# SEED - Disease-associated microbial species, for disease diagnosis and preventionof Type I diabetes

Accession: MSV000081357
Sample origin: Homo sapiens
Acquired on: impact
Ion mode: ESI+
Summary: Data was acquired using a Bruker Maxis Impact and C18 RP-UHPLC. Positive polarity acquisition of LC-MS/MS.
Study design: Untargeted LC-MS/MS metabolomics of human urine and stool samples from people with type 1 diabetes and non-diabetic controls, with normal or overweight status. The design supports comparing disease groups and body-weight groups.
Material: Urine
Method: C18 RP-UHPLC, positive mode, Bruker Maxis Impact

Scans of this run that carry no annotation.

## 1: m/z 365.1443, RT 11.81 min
VS [> 70 %] at m/z 90.9785.
S [30–70 %] at m/z 158.9680 365.1433.
M [10–30 %] at m/z 226.9569.
W [≤ 10 %] at m/z 243.1029 363.1792.

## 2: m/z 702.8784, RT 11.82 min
VS [> 70 %] at m/z 226.9559.
M [10–30 %] at m/z 158.9674 362.9354.
W [≤ 10 %] at m/z 90.9786 227.9619 294.9451 430.9225 687.2065 687.4062 687.6058 687.8162 699.4025.

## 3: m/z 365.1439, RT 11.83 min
VS [> 70 %] at m/z 90.9783.
S [30–70 %] at m/z 158.9677 226.9567 365.1440.
W [≤ 10 %] at m/z 161.0207 243.1042.

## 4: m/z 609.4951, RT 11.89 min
VS [> 70 %] at m/z 327.2337.
S [30–70 %] at m/z 609.4946.
M [10–30 %] at m/z 328.2372.
W [≤ 10 %] at m/z 129.9915 226.9572 329.2399.

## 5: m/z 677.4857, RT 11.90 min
VS [> 70 %] at m/z 327.2341 609.4958.
S [30–70 %] at m/z 610.4977.
M [10–30 %] at m/z 328.2387 365.1444.
W [≤ 10 %] at m/z 129.9894 158.9646 226.9551 265.9665 337.1120 366.1500 610.4100 611.5040 652.1810 652.5749 657.4080 660.7899 660.9901 661.1855 661.3892 677.4768.

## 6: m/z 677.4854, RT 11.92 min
VS [> 70 %] at m/z 327.2341 609.4948.
S [30–70 %] at m/z 610.4991.
M [10–30 %] at m/z 328.2376.
W [≤ 10 %] at m/z 90.9795 129.9892 158.9656 226.9532 265.9642 329.2371 337.1133 365.1411 611.5016 634.3727 657.2227 660.7887.

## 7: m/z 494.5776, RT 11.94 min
VS [> 70 %] at m/z 494.5784.
M [10–30 %] at m/z 90.9782 158.9677 226.9560.
W [≤ 10 %] at m/z 242.2915 270.3219 492.7639.

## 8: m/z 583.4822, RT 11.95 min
VS [> 70 %] at m/z 327.2336.
S [30–70 %] at m/z 158.9682 226.9566 301.2170 583.4780.
M [10–30 %] at m/z 243.9459 328.2373 581.3267 581.8306.
W [≤ 10 %] at m/z 90.9752 107.9680 135.0064 175.9577 242.9299 302.2203 305.2543 581.5300 581.7480.

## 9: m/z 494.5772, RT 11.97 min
VS [> 70 %] at m/z 494.5762.
M [10–30 %] at m/z 158.9679 226.9564.
W [≤ 10 %] at m/z 90.9780 242.2904 492.5568.

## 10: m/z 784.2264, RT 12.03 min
VS [> 70 %] at m/z 784.2260.
M [10–30 %] at m/z 226.9548.
W [≤ 10 %] at m/z 158.9668 242.9289 243.9445 265.9705 270.9828 362.9334 379.9228 447.9088 609.4881 610.4927 731.0394 731.4285 740.2443 741.0435 748.8503 757.6483 770.7458 782.5581.

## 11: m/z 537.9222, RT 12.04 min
VS [> 70 %] at m/z 129.9898.
S [30–70 %] at m/z 158.9671 265.9710.
M [10–30 %] at m/z 90.9781 197.9780 200.9561 226.9568 266.9702.
W [≤ 10 %] at m/z 132.9883.

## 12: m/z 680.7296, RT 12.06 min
VS [> 70 %] at m/z 680.7341.
S [30–70 %] at m/z 327.2332 609.4948 610.4974 678.3962.
M [10–30 %] at m/z 158.9665 216.9268 226.9556 328.2381 337.1105 365.1430 647.3660 648.3701 651.9797 652.1816 657.3788 669.5925 669.7985 678.2025 678.5991 678.8007 679.0079.

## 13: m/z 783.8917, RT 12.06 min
VS [> 70 %] at m/z 783.8927.
M [10–30 %] at m/z 226.9571.
W [≤ 10 %] at m/z 90.9774 158.9677 216.9283 243.9429 265.9646 270.9816 362.9311 379.9253 430.9186 447.9093 609.4926 714.4257 731.2360 740.0333 740.2383 757.8546 765.2085 780.4510 780.7836 781.5574.

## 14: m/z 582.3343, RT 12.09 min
VS [> 70 %] at m/z 582.3352.
S [30–70 %] at m/z 226.9562.
M [10–30 %] at m/z 158.9679.
W [≤ 10 %] at m/z 90.9771 106.9496 107.9677 129.9910 227.9584 240.9241 243.9448 308.9114 330.8912 348.9113 516.2934 541.9763 556.6417 557.3141 580.6656.

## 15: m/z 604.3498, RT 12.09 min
VS [> 70 %] at m/z 604.3467.
M [10–30 %] at m/z 265.9673.
W [≤ 10 %] at m/z 90.9777 129.9894 158.9678 197.9810 226.9546 327.2340 473.3251 538.3014 581.0093 591.3397 601.6845.

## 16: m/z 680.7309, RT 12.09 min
VS [> 70 %] at m/z 680.7274.
S [30–70 %] at m/z 226.9577 327.2336 609.4929 648.3748 678.1981 678.3954 678.6050 678.8027.
M [10–30 %] at m/z 216.9263 365.1407 610.5007 648.8716 651.7849 652.1840 652.3802 666.4676 669.3945 669.5970 669.7930 677.3829 679.0059.

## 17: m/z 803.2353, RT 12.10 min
VS [> 70 %] at m/z 803.2394.
M [10–30 %] at m/z 226.9541 783.5528 783.8865.
W [≤ 10 %] at m/z 90.9770 158.9659 265.9670 362.9308 420.8285 430.9221 552.7862 748.8563 757.6396 766.6638 772.9481 775.2619 784.2322 784.5479 784.8879 787.4651 801.4671 801.6887.

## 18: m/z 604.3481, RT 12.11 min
VS [> 70 %] at m/z 604.3476.
W [≤ 10 %] at m/z 129.9890 158.9671 197.9763 226.9576 265.9670 327.2335 473.3203 538.3051 556.6486 557.3235 560.3249 581.3284 581.9990 590.1428 591.1729 591.5139 591.6767 601.3444 601.6830 602.0151 602.3339.

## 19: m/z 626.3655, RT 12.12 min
VS [> 70 %] at m/z 626.3629.
S [30–70 %] at m/z 623.0462.
M [10–30 %] at m/z 158.9673 216.9261 226.9556.
W [≤ 10 %] at m/z 90.9777 352.9059 541.0219 560.3182 599.3475 606.0236 606.1866 613.0241 613.1928 613.3610 613.5327 613.6965 616.7611 616.9585 622.0352 622.9689 624.0485.

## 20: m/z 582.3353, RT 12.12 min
VS [> 70 %] at m/z 582.3356.
M [10–30 %] at m/z 158.9669 226.9563 557.3157.
W [≤ 10 %] at m/z 90.9795 107.9689 175.9552 240.9241 242.9306 243.9454 294.9447 330.8938 348.9077 513.2953 513.6240 516.3007 541.9704 556.6498 556.9865 557.6572 557.9928 580.6609.

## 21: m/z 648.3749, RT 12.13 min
VS [> 70 %] at m/z 648.3771.
W [≤ 10 %] at m/z 90.9794 158.9678 226.9561 243.9467 337.1167 601.3494 613.1845 624.6983 625.3447 628.0337 628.5344 634.1662 634.3751 634.5712 635.0427 635.2134 635.3712 635.5453 645.3753 645.7094 646.0430.

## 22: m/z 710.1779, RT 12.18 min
VS [> 70 %] at m/z 696.0121 696.2136.
S [30–70 %] at m/z 669.3953 669.5948 669.7969 669.9971 687.0056 687.2073 687.4075 687.6070 695.8114 696.4146 696.6169 710.1707.
M [10–30 %] at m/z 652.1855 664.5588 670.1985 679.2355 679.4031 686.5734 686.7424 708.5882.

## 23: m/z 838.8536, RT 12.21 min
VS [> 70 %] at m/z 226.9544.
S [30–70 %] at m/z 362.9316 430.9203.
M [10–30 %] at m/z 158.9667 288.9242 819.9825 820.2368 820.4821 820.7339 836.8893 837.0945.
W [≤ 10 %] at m/z 90.9787 133.0883 144.0796 166.0916 294.9459 810.4803 810.6776 835.2358 835.4910 836.1584 837.2930.
